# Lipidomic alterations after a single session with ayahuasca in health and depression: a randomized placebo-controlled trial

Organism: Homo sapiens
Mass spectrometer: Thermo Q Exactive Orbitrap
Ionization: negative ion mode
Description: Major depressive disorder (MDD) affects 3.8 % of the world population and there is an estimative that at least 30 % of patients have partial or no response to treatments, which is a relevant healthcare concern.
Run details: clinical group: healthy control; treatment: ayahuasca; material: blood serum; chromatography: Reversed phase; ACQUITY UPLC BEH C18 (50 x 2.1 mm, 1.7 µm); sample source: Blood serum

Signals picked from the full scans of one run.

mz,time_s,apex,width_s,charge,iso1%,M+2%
274.972,158,3.2e5,83,-,-,-
136.936,158,9.4e4,13,-,-,-
572.806,160,1.5e5,47,1,45,-
385.236,162,1.1e5,7,-,-,-
300.912,163,9.1e4,75,-,-,-
293.891,164,3.7e5,81,-,-,-
141.062,164,1.4e5,6,-,-,-
146.960,165,1.2e5,7,-,-,-
312.899,165,2.9e5,79,-,-,-
431.301,166,1.4e5,6,-,-,-
556.857,166,9.0e4,53,-,-,-
248.080,167,9.4e4,11,-,-,-
470.828,167,8.8e4,25,-,-,-
372.865,168,1.5e5,56,-,-,-
534.821,168,9.7e4,10,-,-,-
125.900,168,9.4e4,24,-,-,-
141.011,168,2.9e5,49,-,-,-
146.960,168,1.3e5,14,-,-,-
352.949,168,1.2e5,54,-,-,-
430.836,170,1.9e5,60,-,-,-
140.973,170,1.1e5,3,-,-,-
141.063,171,1.2e5,6,-,-,-
178.963,172,1.2e5,72,-,-,-
392.906,174,3.4e5,171,-,-,-
418.967,174,8.7e4,57,-,-,-
165.019,174,8.6e4,41,-,-,-
435.861,175,1.2e5,59,-,-,-
125.900,176,1.1e5,6,-,-,-
129.019,176,1.1e5,23,-,-,-
452.873,177,9.5e4,45,-,-,-
234.922,178,5.1e5,168,-,-,-
140.972,178,1.4e5,11,-,-,-
332.884,179,1.2e5,47,-,-,-
508.813,179,1.1e5,58,-,-,-
361.236,180,4.8e5,7,1,28,-
375.221,180,4.3e5,7,1,24,-
311.902,180,4.0e5,153,-,-,-
125.900,180,1.0e5,10,-,-,-
371.868,180,2.1e5,61,-,-,-
146.972,182,1.2e5,16,-,-,-
334.897,182,2.8e5,136,-,-,-
294.888,182,2.6e5,76,-,-,-
146.960,182,1.1e5,10,-,-,-
315.927,183,4.3e5,168,-,-,-
524.278,183,3.2e5,7,1,37,-
142.910,183,8.0e4,90,-,-,-
355.978,185,4.8e5,175,-,-,-
385.971,186,1.7e5,44,-,-,-
274.880,186,9.6e4,37,-,-,-
393.904,188,2.0e5,66,-,-,-
433.955,188,1.5e5,79,-,-,-
364.162,188,1.1e5,5,-,-,-
543.284,188,1.0e5,57,-,-,-
209.969,188,5.4e5,140,-,-,-
347.172,188,5.0e5,6,1,21,-
448.846,188,1.2e5,57,-,-,-
125.900,189,1.3e5,7,-,-,-
348.276,190,2.4e5,27,1,31,-
366.886,191,3.2e5,108,-,-,-
347.878,191,1.1e5,53,-,-,-
146.972,192,1.3e5,14,-,-,-
540.321,192,1.0e5,4,-,-,-
452.294,192,9.0e4,20,-,-,-
141.012,194,2.5e5,33,-,-,-
329.249,194,2.2e5,10,1,24,-
114.936,194,1.0e5,97,-,-,-
286.951,194,8.0e4,42,-,-,-
500.278,194,2.9e5,7,1,31,-
532.982,194,2.3e5,22,-,-,-
538.999,194,2.1e5,29,-,-,-
217.089,194,1.8e5,4,-,-,-
203.983,194,1.3e5,27,-,-,-
159.103,194,1.2e5,74,-,-,-
293.946,194,1.0e5,15,-,-,-
274.962,194,9.0e4,11,-,-,-
175.098,195,8.5e4,26,-,-,-
216.915,196,1.3e5,7,-,-,-
270.899,197,1.7e5,72,-,-,-
470.885,197,1.0e5,75,-,-,-
367.886,197,9.5e4,7,-,-,-
472.917,197,9.2e4,33,-,-,-
457.998,197,1.2e5,24,-,-,-
301.011,198,1.1e5,35,-,-,-
468.837,198,1.1e5,23,-,-,-
490.873,198,1.0e5,48,-,-,-
390.914,199,2.2e5,48,-,-,-
412.950,199,1.1e5,43,-,-,-
375.996,200,3.9e5,31,-,-,-
217.012,200,3.7e5,46,-,-,-
568.948,200,9.7e4,23,-,-,-
217.020,201,9.3e4,11,-,-,-
340.203,201,8.4e4,49,-,-,-
216.918,202,2.2e5,19,-,-,-
442.867,202,1.7e5,93,-,-,-
614.984,202,1.6e5,34,-,-,-
224.993,202,1.5e5,26,-,-,-
354.908,202,9.1e4,8,-,-,-
276.931,202,8.8e4,51,-,-,-
216.992,202,5.4e5,54,-,-,-
216.994,202,4.5e5,41,-,-,-
